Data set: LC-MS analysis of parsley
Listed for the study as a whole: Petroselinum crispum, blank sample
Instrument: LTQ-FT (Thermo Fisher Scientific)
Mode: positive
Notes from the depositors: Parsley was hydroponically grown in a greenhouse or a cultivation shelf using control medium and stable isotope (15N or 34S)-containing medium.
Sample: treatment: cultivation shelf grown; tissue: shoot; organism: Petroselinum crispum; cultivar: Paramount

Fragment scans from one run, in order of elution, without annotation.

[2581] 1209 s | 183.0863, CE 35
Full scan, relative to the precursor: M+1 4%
164.936 / 100.0
141.836 / 64.0
146.994 / 58.3
128.888 / 11.3
166.045 / 9.6
110.961 / 3.4
68.927 / 3.4
98.878 / 3.3
137.024 / 2.2

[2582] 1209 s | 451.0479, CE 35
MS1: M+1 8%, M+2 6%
391.082 / 100.0
433.117 / 66.7
352.984 / 24.6
182.019 / 21.2
361.244 / 16.6
415.260 / 8.1
360.320 / 8.0
275.115 / 8.0
372.376 / 7.5
383.691 / 7.0
316.916 / 6.5
259.289 / 6.5
244.785 / 6.5
380.468 / 6.5
396.422 / 6.0
329.074 / 5.0
164.858 / 4.5
346.149 / 4.0

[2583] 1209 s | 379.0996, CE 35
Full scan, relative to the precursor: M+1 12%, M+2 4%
336.065 / 100.0
259.159 / 22.4
334.005 / 18.2
204.255 / 11.2
318.098 / 8.6
212.964 / 5.9
274.990 / 5.7
361.190 / 4.4
288.113 / 4.1
170.000 / 3.3
274.059 / 2.5

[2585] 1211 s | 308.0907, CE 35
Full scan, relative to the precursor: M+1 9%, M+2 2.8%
178.954 / 100.0
161.960 / 25.7
233.030 / 15.8
290.109 / 5.2
144.036 / 2.8

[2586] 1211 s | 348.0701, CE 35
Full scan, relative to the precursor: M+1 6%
135.944 / 100.0
118.964 / 5.5

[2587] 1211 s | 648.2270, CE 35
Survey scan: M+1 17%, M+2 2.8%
302.057 / 100.0
617.445 / 81.9
566.290 / 78.6
629.795 / 75.5
413.340 / 71.2
369.154 / 67.3
323.118 / 63.3
630.535 / 52.1
516.388 / 40.6
436.301 / 33.1

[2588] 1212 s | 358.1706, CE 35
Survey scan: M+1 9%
294.751 / 100.0
339.410 / 93.8
105.929 / 36.4
196.009 / 34.3
312.334 / 19.5
317.072 / 16.7
245.075 / 14.6
229.077 / 13.5
237.102 / 12.5
302.348 / 11.4
298.181 / 11.4
284.166 / 11.4
283.353 / 10.3

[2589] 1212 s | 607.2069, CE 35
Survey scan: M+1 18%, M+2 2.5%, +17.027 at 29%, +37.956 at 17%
260.191 / 100.0
589.355 / 80.2
460.198 / 79.9
474.540 / 48.8
457.292 / 42.9
438.113 / 34.3
475.342 / 31.3

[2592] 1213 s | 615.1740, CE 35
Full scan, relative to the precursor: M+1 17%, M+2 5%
308.093 / 100.0
178.997 / 3.9
423.090 / 3.0
597.436 / 2.1
233.145 / 2.0

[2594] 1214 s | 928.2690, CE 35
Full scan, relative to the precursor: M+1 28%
569.149 / 100.0
659.179 / 89.8

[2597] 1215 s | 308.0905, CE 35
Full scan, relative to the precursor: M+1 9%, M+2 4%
178.954 / 100.0
161.957 / 25.3
233.087 / 16.9
290.069 / 5.6
143.987 / 2.8

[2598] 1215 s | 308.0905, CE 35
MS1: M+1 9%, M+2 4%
178.954 / 100.0
161.953 / 24.4
233.036 / 15.6
290.064 / 6.1
180.004 / 5.2
144.009 / 2.3
291.078 / 2.2

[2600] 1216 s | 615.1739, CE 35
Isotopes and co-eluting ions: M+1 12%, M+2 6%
308.192 / 100.0
423.109 / 84.8
407.112 / 15.0
178.918 / 5.8
405.030 / 4.8
597.409 / 4.7
439.152 / 3.6
496.701 / 2.3

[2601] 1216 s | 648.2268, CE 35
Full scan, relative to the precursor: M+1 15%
440.111 / 100.0
456.130 / 73.3
439.282 / 45.4
455.176 / 17.7
421.169 / 9.9
350.248 / 9.3
365.727 / 8.3
454.549 / 7.7
550.212 / 7.3
468.421 / 6.7
498.244 / 6.0
499.604 / 5.0
626.498 / 4.6
628.132 / 4.6
308.213 / 4.6
603.200 / 4.3
444.211 / 3.6
422.181 / 3.3
630.359 / 3.0
306.917 / 2.3

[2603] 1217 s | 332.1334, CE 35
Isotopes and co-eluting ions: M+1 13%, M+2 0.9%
314.188 / 100.0
170.062 / 8.1
152.018 / 6.9
108.002 / 2.4

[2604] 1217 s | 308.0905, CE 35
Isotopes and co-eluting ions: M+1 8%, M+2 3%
178.969 / 100.0
161.953 / 25.0
233.017 / 14.3
180.014 / 8.5
290.071 / 5.9
144.017 / 2.6
291.165 / 2.5
162.957 / 2.1

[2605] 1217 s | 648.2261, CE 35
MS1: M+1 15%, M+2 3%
456.179 / 100.0
439.983 / 93.5
439.164 / 46.4
455.128 / 24.1
351.125 / 23.3
306.195 / 19.1
630.312 / 16.2
421.159 / 9.8
516.493 / 7.6
619.601 / 6.5
468.234 / 6.1
501.528 / 6.1
602.057 / 5.4
628.146 / 4.3
530.260 / 3.9
610.304 / 3.9
437.222 / 3.9
498.196 / 3.6
275.124 / 3.6

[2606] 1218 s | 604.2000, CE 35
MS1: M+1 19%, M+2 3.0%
308.237 / 100.0
490.268 / 92.0
485.029 / 32.7
522.915 / 30.6
412.477 / 26.9
366.022 / 26.6
434.936 / 26.5
400.128 / 26.3
560.261 / 24.4
517.207 / 20.2
457.407 / 20.1
298.277 / 18.1

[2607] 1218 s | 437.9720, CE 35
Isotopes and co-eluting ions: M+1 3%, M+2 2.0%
393.990 / 100.0
418.970 / 5.8
419.997 / 3.5

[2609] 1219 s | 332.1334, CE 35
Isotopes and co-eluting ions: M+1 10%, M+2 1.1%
314.151 / 100.0
170.127 / 8.3
151.999 / 7.4
108.005 / 2.4

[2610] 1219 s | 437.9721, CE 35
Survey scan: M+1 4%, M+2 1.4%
393.978 / 100.0
418.963 / 5.1
420.071 / 3.2

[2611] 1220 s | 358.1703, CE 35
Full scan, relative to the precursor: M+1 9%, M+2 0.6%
294.997 / 100.0
339.739 / 55.4
294.247 / 17.9
195.879 / 13.0
229.272 / 11.3
102.062 / 8.1
258.979 / 7.4
225.848 / 6.3
150.167 / 6.2
115.046 / 5.9
106.018 / 5.4
312.065 / 5.3
228.216 / 4.7
341.349 / 4.3
147.046 / 3.4
275.269 / 3.2
348.749 / 3.2
178.079 / 2.9
226.765 / 2.7
220.942 / 2.7
144.854 / 2.5

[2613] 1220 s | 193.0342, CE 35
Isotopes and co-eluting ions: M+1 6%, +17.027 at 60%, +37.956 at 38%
174.864 / 100.0
146.871 / 10.3
156.899 / 3.5

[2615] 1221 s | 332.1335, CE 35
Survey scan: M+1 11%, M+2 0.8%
314.161 / 100.0
170.035 / 8.7
152.035 / 7.2
108.026 / 2.5
135.942 / 2.0

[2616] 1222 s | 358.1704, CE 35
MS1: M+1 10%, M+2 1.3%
340.701 / 100.0
295.104 / 53.2
339.986 / 17.5
258.961 / 9.6
208.911 / 2.7

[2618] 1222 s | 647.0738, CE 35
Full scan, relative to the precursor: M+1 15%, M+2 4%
439.086 / 100.0
455.131 / 52.2
351.088 / 23.9
420.896 / 9.2
358.672 / 5.7
437.128 / 5.1
304.957 / 4.4
601.984 / 4.3
483.842 / 3.0
395.200 / 2.2
303.935 / 2.2
582.163 / 2.1

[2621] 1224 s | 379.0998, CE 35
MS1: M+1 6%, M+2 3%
361.098 / 100.0
333.108 / 13.8
273.095 / 7.7
317.187 / 7.2
243.098 / 6.2
231.015 / 5.0
342.976 / 4.6
312.036 / 4.4
181.055 / 4.0
287.901 / 3.6
334.118 / 3.5
288.949 / 2.9
323.173 / 2.3
151.042 / 2.3
263.290 / 2.3
331.080 / 2.1
175.039 / 2.1

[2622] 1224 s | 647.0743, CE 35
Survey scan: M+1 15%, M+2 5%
439.051 / 100.0
455.116 / 69.3
351.114 / 19.8
420.668 / 5.5
304.730 / 3.4
333.100 / 3.2
305.340 / 3.1
465.910 / 2.4
276.750 / 2.2
437.152 / 2.1

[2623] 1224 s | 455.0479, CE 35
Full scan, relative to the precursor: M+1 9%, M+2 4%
437.029 / 100.0
349.142 / 11.6
419.082 / 11.4
392.989 / 7.9
318.952 / 4.9
351.166 / 3.2
306.984 / 2.6
321.040 / 2.5

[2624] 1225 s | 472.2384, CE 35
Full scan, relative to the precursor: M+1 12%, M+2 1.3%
454.134 / 100.0
453.132 / 47.8
436.095 / 32.8
425.997 / 29.7
368.036 / 17.3
425.091 / 16.4
395.033 / 15.4
288.321 / 14.4
302.087 / 14.4
276.221 / 14.4
256.259 / 13.4
295.119 / 13.4
455.301 / 13.4
322.836 / 11.5
427.932 / 10.5
274.241 / 9.5

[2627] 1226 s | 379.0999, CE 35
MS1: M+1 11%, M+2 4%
361.111 / 100.0
247.003 / 16.0
333.252 / 15.1
313.811 / 11.5
181.010 / 9.6
231.122 / 8.6
277.190 / 6.5
334.247 / 6.2
341.079 / 5.3
347.057 / 5.0
289.846 / 4.9
349.131 / 4.9
242.890 / 4.0
216.124 / 4.0
289.221 / 3.7
304.281 / 3.4
187.960 / 3.4
271.101 / 3.1
359.883 / 3.0
246.168 / 2.4
317.288 / 2.4

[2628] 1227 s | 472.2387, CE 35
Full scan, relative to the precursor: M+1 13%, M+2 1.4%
426.234 / 100.0
454.276 / 38.2
453.493 / 37.0
353.673 / 25.0
274.217 / 17.5
371.998 / 14.4
294.827 / 12.2
264.048 / 12.1
278.010 / 11.4
358.324 / 11.4
340.234 / 9.8
399.433 / 9.8
229.155 / 9.1
355.431 / 8.3

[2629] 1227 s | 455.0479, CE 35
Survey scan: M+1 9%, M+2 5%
437.039 / 100.0
349.139 / 14.9
419.188 / 11.0
393.107 / 8.5
351.211 / 3.5
319.104 / 2.4
323.107 / 2.2
321.066 / 2.1
409.095 / 2.1

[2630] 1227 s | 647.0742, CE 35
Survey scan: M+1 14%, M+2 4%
439.130 / 100.0
455.145 / 51.3
351.103 / 16.9
420.940 / 10.2
523.259 / 4.3
531.437 / 3.2
233.236 / 3.2
408.804 / 3.2
484.873 / 2.9
395.955 / 2.4

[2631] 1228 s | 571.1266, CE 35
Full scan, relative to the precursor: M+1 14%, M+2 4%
553.151 / 100.0
379.285 / 57.7
409.205 / 29.1
535.227 / 22.5
551.476 / 19.4
378.655 / 17.3
395.193 / 17.2
525.109 / 15.2
363.119 / 14.6
438.139 / 9.7
464.937 / 9.6
393.031 / 9.2
523.696 / 8.1
391.263 / 7.0
361.930 / 7.0
277.974 / 6.4
319.946 / 6.4
253.286 / 5.9
433.102 / 5.3
494.507 / 5.3
527.142 / 4.3

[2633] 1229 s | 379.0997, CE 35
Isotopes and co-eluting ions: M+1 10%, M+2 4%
361.163 / 100.0
360.413 / 30.1
333.148 / 15.0
343.121 / 11.8
304.083 / 10.5
314.021 / 8.5
332.218 / 8.2
247.118 / 7.7
307.152 / 7.3
288.291 / 7.0
243.054 / 7.0
189.110 / 5.8
239.164 / 5.8
288.997 / 5.8
181.092 / 5.5
317.265 / 5.5
286.014 / 4.9
321.003 / 4.3
244.173 / 4.3
245.179 / 3.3
186.950 / 3.3
255.005 / 3.0
290.878 / 2.7
313.054 / 2.4
231.202 / 2.4

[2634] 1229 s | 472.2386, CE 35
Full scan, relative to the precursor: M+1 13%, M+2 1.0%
426.084 / 100.0
454.079 / 37.9
264.201 / 27.4
273.818 / 12.8
221.210 / 8.9
380.012 / 6.8
342.939 / 6.8
280.209 / 5.8
184.187 / 5.7
301.874 / 5.7
241.242 / 5.2
234.287 / 5.2
300.864 / 4.1

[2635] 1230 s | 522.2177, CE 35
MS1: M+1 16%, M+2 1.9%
182.050 / 100.0
165.057 / 9.1
415.741 / 4.0
283.253 / 3.3
389.652 / 3.3
352.184 / 2.7
248.161 / 2.5
506.006 / 2.5
304.120 / 2.5
345.364 / 2.5
146.849 / 2.3

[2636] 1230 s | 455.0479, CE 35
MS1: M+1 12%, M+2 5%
437.040 / 100.0
349.039 / 15.2
419.101 / 9.6
393.046 / 6.1
351.094 / 3.6
307.037 / 3.1
318.974 / 2.3

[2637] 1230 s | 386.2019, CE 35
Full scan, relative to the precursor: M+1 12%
367.973 / 100.0
324.167 / 56.1
340.747 / 41.8
339.896 / 35.5
231.065 / 34.4
283.308 / 31.1
252.109 / 29.8
259.123 / 28.1
274.009 / 21.8
181.927 / 21.8
344.785 / 21.8
164.995 / 20.4
324.900 / 20.0
330.001 / 16.9
313.320 / 15.4
273.113 / 15.4
257.269 / 13.8
309.719 / 13.7
